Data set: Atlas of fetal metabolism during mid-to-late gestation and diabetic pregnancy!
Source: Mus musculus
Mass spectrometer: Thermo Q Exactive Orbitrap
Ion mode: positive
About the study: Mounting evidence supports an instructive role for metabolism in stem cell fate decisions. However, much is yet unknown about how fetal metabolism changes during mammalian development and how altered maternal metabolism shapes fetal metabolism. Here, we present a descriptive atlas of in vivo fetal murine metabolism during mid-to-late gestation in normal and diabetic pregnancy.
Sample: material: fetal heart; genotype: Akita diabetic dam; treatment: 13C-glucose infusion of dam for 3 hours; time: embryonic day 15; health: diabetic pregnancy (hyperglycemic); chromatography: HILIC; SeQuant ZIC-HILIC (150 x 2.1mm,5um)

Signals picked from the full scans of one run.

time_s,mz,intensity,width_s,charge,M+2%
329,639.0898,2.7e4,16,-,-
329,461.0356,2.2e4,19,-,-
329,298.2743,2.2e4,29,-,-
329,203.1029,1.9e4,61,-,-
329,661.0761,1.9e4,16,-,-
329,605.0306,1.8e4,19,-,-
329,199.1696,1.6e4,39,-,-
329,192.0869,1.5e4,35,-,-
332,212.0847,1.6e5,57,-,-
332,396.1088,1.5e5,16,-,-
332,118.0520,8.0e4,22,-,-
332,222.0973,6.8e4,35,-,-
332,529.2195,5.3e4,16,-,-
332,399.3585,4.2e4,19,-,-
332,526.1618,3.4e4,13,-,-
332,518.1765,2.9e4,16,-,-
332,614.1811,2.8e4,73,-,-
332,667.0883,2.6e4,19,-,-
332,198.1240,2.3e4,39,-,-
332,616.0736,1.6e4,32,-,-
332,326.0116,1.4e4,29,-,-
332,410.1841,1.2e4,19,-,-
336,224.1130,1.6e5,45,-,-
336,118.0733,1.5e5,29,-,-
336,212.0636,1.4e5,19,-,-
336,356.2179,9.9e4,22,1,-
336,422.1051,7.1e4,19,-,-
336,312.1655,6.1e4,16,-,-
336,130.1022,5.5e4,19,-,-
336,118.0944,3.3e4,13,-,-
336,408.1087,3.3e4,16,-,-
336,196.0971,3.0e4,26,-,-
336,552.1585,3.0e4,13,-,-
336,391.1709,2.4e4,19,-,-
336,131.0836,2.3e4,16,-,-
336,500.2970,2.3e4,16,-,-
336,467.0431,2.2e4,32,-,-
336,500.0828,2.1e4,16,-,-
336,339.1762,1.5e4,16,-,-
339,733.2558,1.6e5,22,1,11
339,175.0716,1.3e5,22,-,-
339,118.0901,9.1e4,19,-,-
339,278.1235,8.0e4,22,-,-
339,84.0815,7.2e4,22,-,-
339,269.1356,6.7e4,16,-,-
339,120.0908,6.2e4,22,-,-
339,282.0833,5.1e4,19,-,-
339,368.2178,3.8e4,19,-,-
339,244.1115,3.8e4,22,-,-
339,352.1711,3.6e4,13,-,-
339,235.0926,3.0e4,22,-,-
339,404.9854,3.0e4,32,-,-
339,292.1505,2.8e4,16,-,-
339,373.1719,2.3e4,16,-,-
339,304.1502,2.3e4,22,-,-
339,158.0450,2.2e4,16,-,-
339,120.0932,2.0e4,16,-,-
339,657.2028,1.8e4,51,-,-
339,164.0741,1.8e4,13,-,-
339,122.0604,1.2e4,13,-,-
342,267.0588,6.8e4,25,-,-
342,281.1357,6.2e4,16,-,-
342,70.0655,6.1e4,10,-,-
342,130.0710,5.3e4,22,-,-
342,277.0854,4.7e4,22,-,-
342,212.1088,4.5e4,38,-,-
342,188.0919,3.9e4,29,-,-
342,206.1390,3.9e4,19,-,-
342,300.1919,3.5e4,16,-,-
342,245.0771,2.3e4,19,-,-
342,745.2549,2.0e4,13,-,-
345,378.1330,1.4e5,29,1,-
345,117.0677,1.2e5,16,-,-
345,227.0333,2.9e4,13,-,-
345,192.1232,2.3e4,29,-,-
345,187.0715,1.9e4,16,-,-
345,100.0399,1.4e4,13,-,-
348,194.1025,1.3e5,48,-,-
348,245.1495,5.7e4,16,-,-
348,212.1781,5.2e4,52,-,-
348,216.1233,3.9e4,35,-,-
348,456.1039,3.8e4,42,-,-
348,400.1151,3.3e4,29,-,-
348,257.0745,2.3e4,22,-,-
348,113.1080,2.2e4,13,-,-
348,394.0930,2.1e4,29,-,-
348,478.1468,1.8e4,13,-,-
348,350.1557,1.6e4,16,-,-
352,267.1200,1.4e5,19,1,-
352,286.1761,1.0e5,35,1,-
352,309.1477,5.2e4,26,-,-
352,203.1392,4.7e4,26,-,-
352,212.1750,4.7e4,22,-,-
352,212.1169,3.5e4,25,-,-
352,168.0691,3.0e4,90,-,-
352,169.1336,1.7e4,13,-,-
355,212.0769,3.8e4,67,-,-
355,360.0792,2.6e4,13,-,-
355,226.1074,1.6e4,29,-,-
358,160.0346,1.3e5,26,-,-
